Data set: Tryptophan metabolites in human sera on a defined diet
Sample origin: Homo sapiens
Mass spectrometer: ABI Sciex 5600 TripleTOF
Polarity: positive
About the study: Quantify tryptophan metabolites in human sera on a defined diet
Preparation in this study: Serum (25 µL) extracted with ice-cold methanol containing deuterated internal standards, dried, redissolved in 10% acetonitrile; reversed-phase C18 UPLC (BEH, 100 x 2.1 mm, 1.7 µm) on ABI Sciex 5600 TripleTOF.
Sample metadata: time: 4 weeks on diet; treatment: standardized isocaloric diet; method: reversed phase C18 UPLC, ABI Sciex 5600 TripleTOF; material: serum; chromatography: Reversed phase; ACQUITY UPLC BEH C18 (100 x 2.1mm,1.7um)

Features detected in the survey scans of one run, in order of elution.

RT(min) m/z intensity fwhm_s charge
7.40 155.122 7.3e2 9 -
7.40 153.106 5.0e2 12 -
7.40 107.094 5.0e2 14 -
7.40 273.198 4.9e2 12 -
7.40 143.120 4.3e2 18 -
7.40 83.092 3.1e2 7 -
7.40 281.085 2.2e2 14 -
7.40 127.051 1.9e2 51 -
7.40 209.100 1.3e2 14 -
7.40 181.141 1.1e2 23 -
7.40 258.915 8.5e1 34 -
7.40 97.072 7.1e1 28 -
7.40 59.053 6.8e1 117 -
7.40 100.941 5.5e1 14 -
7.40 83.946 5.3e1 23 -
7.48 180.087 8.9e1 14 -
7.48 206.109 8.7e1 28 -
7.48 121.075 7.9e1 37 -
7.52 101.067 7.2e2 14 -
7.52 185.031 4.5e2 9 -
7.52 83.055 3.9e2 9 -
7.52 198.140 2.6e2 11 -
7.52 251.152 2.3e2 18 -
7.52 97.962 1.8e2 21 -
7.52 101.972 1.4e2 30 -
7.52 132.115 1.4e2 9 -
7.52 161.111 1.3e2 23 -
7.52 132.077 1.3e2 16 -
7.52 118.949 1.1e2 51 -
7.52 101.949 8.5e1 25 -
7.52 186.004 8.5e1 18 -
7.52 355.110 8.4e1 23 -
7.55 137.074 8.9e1 46 -
7.59 157.101 6.4e2 9 -
7.59 435.309 4.1e2 18 -
7.59 371.142 2.4e2 11 -
7.59 242.164 2.2e2 14 -
7.59 336.167 1.9e2 14 -
7.59 305.191 1.8e2 39 -
7.59 225.984 1.5e2 16 -
7.59 339.306 1.2e2 41 -
7.59 183.161 1.2e2 14 -
7.59 139.088 1.1e2 23 -
7.59 158.133 1.1e2 28 -
7.59 196.933 8.7e1 51 -
7.59 154.103 8.6e1 28 -
7.59 165.106 8.4e1 28 -
7.59 153.143 6.0e1 23 -
7.59 123.109 5.7e1 25 -
7.63 391.330 4.5e2 41 -
7.63 151.126 3.1e2 14 -
7.63 123.127 2.3e2 14 -
7.63 133.113 2.0e2 18 -
7.63 81.076 2.0e2 14 -
7.63 129.081 1.7e2 11 -
7.63 141.105 1.4e2 48 -
7.63 116.081 7.3e1 74 -
7.63 185.112 5.3e1 18 -
7.63 395.377 5.2e1 23 -
7.63 108.054 4.6e1 23 -
7.63 187.978 4.1e1 18 -
7.67 165.083 4.1e2 14 -
7.67 241.164 3.5e2 16 -
7.67 257.164 3.3e2 18 -
7.67 155.121 3.3e2 11 -
7.67 177.106 3.2e2 16 -
7.67 95.093 3.0e2 23 -
7.67 117.969 2.6e2 34 -
7.67 151.090 2.0e2 23 -
7.67 295.183 2.0e2 14 -
7.67 150.142 1.9e2 23 -
7.67 279.150 1.9e2 30 -
7.67 137.109 1.9e2 34 -
7.67 126.066 1.8e2 71 -
7.67 171.013 1.8e2 16 -
7.67 160.114 1.7e2 11 -
7.67 93.078 1.5e2 9 -
7.67 105.078 9.3e1 28 -
7.71 109.110 4.7e2 9 -
7.75 205.107 6.1e2 9 -
7.75 123.066 6.1e2 12 -
7.75 136.074 6.1e2 37 -
7.75 143.972 5.9e2 14 -
7.75 173.098 5.6e2 16 -
7.75 362.268 5.2e2 9 -
7.75 183.097 5.2e2 7 -
7.75 279.192 5.1e2 25 -
7.75 141.972 5.1e2 16 -
7.75 220.136 5.0e2 18 -
7.75 100.965 4.9e2 23 -
7.75 239.116 4.7e2 12 -
7.75 128.962 4.7e2 14 -
7.75 149.037 4.7e2 78 -
7.75 155.061 4.4e2 7 -
7.75 312.251 4.3e2 23 -
7.75 236.965 4.2e2 9 -
7.75 118.096 4.2e2 46 -
7.75 126.973 3.8e2 32 -
7.75 179.124 3.7e2 14 -
7.75 157.981 3.7e2 12 -
7.75 369.396 3.5e2 18 -
7.75 84.966 3.5e2 28 -
7.75 261.161 3.5e2 21 -
7.75 99.978 3.2e2 23 -
7.75 302.177 3.2e2 16 -
7.75 113.117 3.1e2 12 -
7.75 114.100 2.9e2 14 -
7.75 249.137 2.9e2 14 -
7.75 155.017 2.9e2 18 -
7.75 383.339 2.7e2 25 -
7.75 351.195 2.7e2 41 -
7.75 205.081 2.6e2 7 -
7.75 258.125 2.5e2 14 -
7.75 124.098 2.4e2 44 -
7.75 90.514 2.2e2 18 -
7.75 195.139 2.1e2 16 -
7.75 98.991 2.1e2 16 -
7.75 234.008 2.1e2 18 -
7.75 221.139 2.0e2 7 -
7.75 270.309 2.0e2 23 -
7.75 84.051 2.0e2 18 -
7.75 100.083 1.8e2 16 -
7.75 99.051 1.7e2 25 -
7.75 158.096 1.5e2 23 -
7.75 99.957 1.5e2 7 -
7.75 153.108 1.5e2 21 -
7.75 91.513 1.5e2 9 -
7.75 140.000 1.4e2 14 -
7.75 239.263 1.4e2 14 -
7.75 102.020 1.4e2 21 -
7.75 116.984 1.2e2 83 -
7.75 240.187 9.5e1 14 -
7.75 235.160 9.4e1 12 -
7.78 186.974 5.4e2 14 -
7.78 479.340 2.7e2 14 -
7.78 147.129 1.1e2 23 -
7.78 104.079 1.1e2 32 -
7.78 293.168 8.9e1 18 -
7.78 230.128 6.3e1 41 -
7.78 141.082 6.3e1 16 -
7.78 68.998 6.3e1 51 -
7.82 124.976 7.7e2 30 -
7.82 190.953 3.3e2 18 -
7.82 156.982 2.6e2 18 -
7.82 144.117 2.0e2 14 -
7.82 183.122 1.8e2 21 -
7.82 167.123 1.8e2 11 -
7.82 191.956 1.5e2 28 -
7.82 125.998 1.2e2 23 -
7.82 393.341 1.1e2 23 -
7.82 132.014 1.0e2 23 -
7.82 325.198 9.8e1 30 -
7.82 96.052 9.3e1 18 -
7.82 177.073 9.0e1 28 -
7.82 154.984 6.7e1 30 -
7.82 242.167 6.3e1 21 -
7.86 311.182 2.7e2 16 -
7.86 253.170 1.7e2 18 -
7.86 353.357 1.7e2 46 -
7.86 115.097 6.9e1 14 -
7.86 82.019 4.4e1 25 -
7.90 139.125 4.2e2 11 -
7.90 120.092 1.6e2 16 -
7.90 265.170 1.0e2 16 -
7.97 229.166 4.3e2 7 -
7.97 102.100 1.2e2 23 -
7.97 191.125 1.0e2 23 -
7.97 79.005 7.8e1 67 -
7.97 185.005 5.9e1 14 -
7.97 100.940 5.8e1 16 -
8.01 300.179 3.3e2 9 -
8.01 223.119 1.1e2 44 -
8.01 201.094 5.5e1 11 -
8.05 195.120 6.5e2 9 -
8.05 405.296 5.8e2 12 -
8.05 109.110 3.8e2 9 -
8.05 383.310 2.4e2 12 -
8.05 149.074 2.2e2 16 -
8.05 234.116 2.1e2 23 -
8.05 371.144 1.9e2 16 -
8.05 209.102 1.6e2 32 -
8.05 171.166 1.4e2 14 -
8.05 275.918 1.3e2 21 -
8.05 128.081 1.3e2 18 -
8.05 400.336 1.3e2 18 -
8.05 392.333 1.3e2 23 -
8.05 375.241 1.2e2 16 -
8.05 165.106 9.2e1 16 -
8.05 158.133 9.0e1 18 -
8.05 255.188 8.7e1 18 -
8.05 327.114 7.6e1 18 -
8.05 116.986 7.5e1 18 -
8.05 258.915 7.3e1 48 -
8.05 118.946 6.9e1 25 -
8.05 252.157 6.7e1 21 -
8.05 172.115 6.6e1 14 -
8.05 309.170 6.0e1 14 -
8.17 267.150 6.3e2 25 1
8.17 227.152 5.5e2 11 -
8.17 135.129 4.0e2 9 -
8.17 213.132 2.9e2 23 -
8.17 139.088 2.5e2 16 -
8.17 245.163 2.1e2 18 -
8.17 157.100 1.2e2 7 -
8.17 144.113 6.7e1 25 -
8.17 145.116 5.4e1 25 -
8.17 100.121 4.5e1 14 -
8.20 181.140 3.3e2 9 -
8.20 313.181 2.4e2 28 -
8.20 236.964 2.1e2 34 -
8.20 253.207 2.0e2 9 -
8.20 107.094 1.7e2 14 -
8.20 295.184 1.3e2 18 -
8.20 199.153 1.2e2 34 -
8.20 241.170 1.1e2 14 -
8.20 241.132 1.1e2 37 -
8.20 136.125 1.1e2 53 -
8.20 102.964 1.1e2 16 -
8.20 329.233 1.0e2 28 -
8.20 185.132 1.0e2 18 -
8.20 223.116 8.9e1 28 -
8.20 160.978 7.6e1 18 -
8.24 237.136 6.2e2 18 -
8.24 222.169 3.7e2 14 -
8.24 281.167 2.7e2 11 -
8.28 269.204 5.4e2 9 -
8.28 413.315 4.9e2 16 -
8.28 208.965 3.5e2 48 -
8.28 167.932 2.3e2 9 -
8.28 197.105 1.7e2 18 -
8.28 172.991 1.6e2 14 -
8.28 171.014 1.6e2 14 -
8.28 104.017 1.5e2 41 -
8.28 225.981 1.4e2 37 -
8.28 133.942 7.0e1 53 -
8.32 217.885 6.8e1 18 -
8.32 83.055 6.3e1 32 -
8.36 121.111 2.9e2 11 -
8.36 266.208 1.6e2 16 -
8.36 115.950 7.5e1 30 -
8.36 151.936 5.9e1 28 -
8.40 278.205 6.3e2 14 -
8.40 124.097 2.3e2 32 -
8.40 220.204 1.4e2 110 -
8.40 221.176 1.3e2 18 -
8.40 305.191 1.2e2 18 -
8.40 302.179 1.0e2 18 -
8.40 161.028 1.0e2 32 -
8.40 195.140 8.1e1 18 -
8.40 81.943 5.1e1 25 -
8.40 197.176 3.9e1 16 -
8.43 449.325 3.1e2 16 -
8.43 249.137 1.9e2 14 -
8.43 307.189 1.6e2 14 -
8.43 427.340 1.3e2 16 -
8.43 161.111 1.2e2 37 -
8.43 129.079 1.2e2 21 -
8.43 186.240 8.8e1 44 -
8.43 178.140 8.6e1 14 -
8.43 182.979 8.2e1 23 -
8.43 270.205 7.9e1 18 -
8.43 154.982 7.6e1 25 -
8.43 165.079 6.2e1 14 -
8.43 124.050 5.4e1 37 -
8.47 255.151 1.9e2 18 -
8.47 309.262 1.2e2 18 -
8.47 265.135 9.1e1 25 -
8.47 165.108 7.6e1 25 -
8.51 251.154 2.4e2 16 -
8.51 211.119 1.5e2 14 -
8.51 112.086 6.2e1 9 -
8.55 79.060 1.2e2 16 -
8.55 149.072 5.5e1 21 -
8.59 115.974 6.0e2 32 -
8.59 126.975 3.9e2 21 -
8.59 205.108 3.8e2 14 -
8.59 141.001 2.4e2 14 -
8.59 142.979 2.4e2 34 -
8.59 155.097 2.2e2 11 -
8.59 123.066 2.0e2 28 -
8.59 127.050 2.0e2 21 -
8.59 183.123 1.5e2 21 -
8.59 125.975 1.2e2 34 -
8.59 270.310 8.0e1 16 -
8.63 180.005 6.3e2 7 -
8.63 208.004 5.3e2 7 -
8.63 273.200 5.1e2 21 -
8.63 143.119 4.5e2 11 -
8.63 226.993 4.2e2 7 -
8.63 109.074 1.2e2 14 -
8.63 107.058 5.7e1 30 -
8.63 113.070 4.4e1 16 -
8.63 75.049 4.1e1 25 -
8.66 153.105 5.8e2 11 -
8.66 266.158 5.0e2 16 -
8.66 315.172 4.4e2 16 -
8.66 193.142 4.1e2 25 -
8.66 107.094 4.1e2 9 -
8.66 189.132 3.9e2 7 -
8.66 493.358 3.3e2 12 -
8.66 318.115 2.0e2 16 -
8.66 198.054 2.0e2 11 -
8.66 233.140 1.7e2 14 -
8.70 195.158 7.2e2 9 -
8.70 375.282 1.9e2 14 -
8.70 177.146 1.5e2 21 -
8.70 223.120 1.4e2 34 -
8.70 186.169 6.8e1 21 -
8.74 127.123 4.1e2 9 -
8.74 351.347 6.1e1 30 -
8.78 299.173 7.4e2 14 -
8.78 185.135 6.7e2 9 -
8.78 225.134 5.6e2 12 -
8.78 139.125 3.9e2 12 -
8.78 121.112 1.8e2 12 -
8.78 344.138 1.6e2 21 -
8.78 274.202 1.0e2 14 -
8.78 221.209 6.0e1 30 -
8.82 135.093 3.8e2 23 -
8.82 265.171 8.0e1 16 -
8.82 310.149 7.2e1 21 -
8.82 255.260 5.6e1 16 -
8.86 464.248 6.1e2 9 -
8.86 269.199 1.6e2 21 -
8.86 209.101 1.1e2 11 -
8.86 196.121 6.4e1 16 -
8.89 315.215 3.6e2 16 -
8.89 179.125 2.5e2 14 -
8.89 235.195 2.4e2 18 -
8.89 151.127 2.2e2 18 -
8.89 237.135 1.9e2 14 -
8.89 169.139 1.8e2 9 -
8.89 170.135 1.7e2 14 -
8.89 279.124 1.6e2 74 -
8.89 219.921 6.3e1 9 -
8.89 86.103 5.7e1 90 -
8.89 112.087 5.6e1 21 -
8.89 101.069 5.1e1 39 -
8.93 209.137 5.1e2 11 -
8.93 419.311 3.2e2 14 1
8.93 126.971 2.9e2 25 -
8.93 297.203 2.7e2 14 -
8.93 213.131 2.5e2 9 -
8.93 117.969 2.4e2 30 -
8.93 97.963 2.3e2 11 -
8.93 371.143 2.2e2 14 -
8.93 397.324 1.8e2 11 -
8.93 267.151 1.6e2 11 -
8.93 253.207 1.5e2 39 -
8.93 327.115 1.3e2 21 -
8.93 123.128 1.3e2 21 -
8.93 128.981 1.2e2 30 -
8.93 203.073 1.2e2 55 -
8.93 144.116 1.2e2 60 -
8.93 188.073 1.2e2 23 -
8.93 208.153 1.1e2 21 -
8.93 178.141 1.0e2 21 -
8.93 218.134 1.0e2 44 -
8.93 309.203 1.0e2 21 -
8.93 87.949 1.0e2 51 -
8.93 143.098 8.8e1 25 -
8.93 262.886 7.6e1 21 -
8.93 100.941 7.0e1 23 -
8.93 143.950 6.1e1 23 -
8.93 107.959 5.6e1 14 -
8.97 311.268 6.3e2 9 -
8.97 172.150 3.0e2 14 -
8.97 199.115 2.1e2 18 -
8.97 249.138 1.2e2 48 -
8.97 128.081 7.4e1 25 -
8.97 177.109 7.4e1 23 -
8.97 79.004 4.9e1 39 -
9.05 139.124 4.2e2 11 -
9.05 81.076 1.6e2 14 -
9.05 151.089 1.2e2 60 -
9.05 99.088 7.7e1 9 -
9.09 240.183 6.8e2 12 -
9.09 165.144 6.6e2 14 1
9.09 147.130 4.5e2 9 -
9.09 213.170 2.9e2 28 -
9.09 300.181 2.5e2 16 -
9.09 95.093 2.5e2 12 -
9.09 371.359 2.1e2 34 -
9.09 293.169 2.1e2 64 -
9.09 141.003 2.0e2 46 -
9.09 85.072 1.8e2 7 -
9.09 279.154 1.7e2 16 -
9.09 153.141 1.7e2 16 -
9.09 235.121 1.6e2 37 -
9.09 105.079 1.5e2 18 -
9.09 144.079 1.5e2 64 -
9.09 254.171 1.4e2 18 -
9.09 184.904 1.2e2 18 -
9.09 172.995 1.2e2 44 -
9.09 99.957 1.1e2 25 -
9.09 303.919 1.1e2 30 -
9.09 116.984 9.4e1 64 -
9.09 115.062 8.5e1 25 -
9.12 277.172 3.1e2 18 -
9.12 237.174 2.3e2 21 -
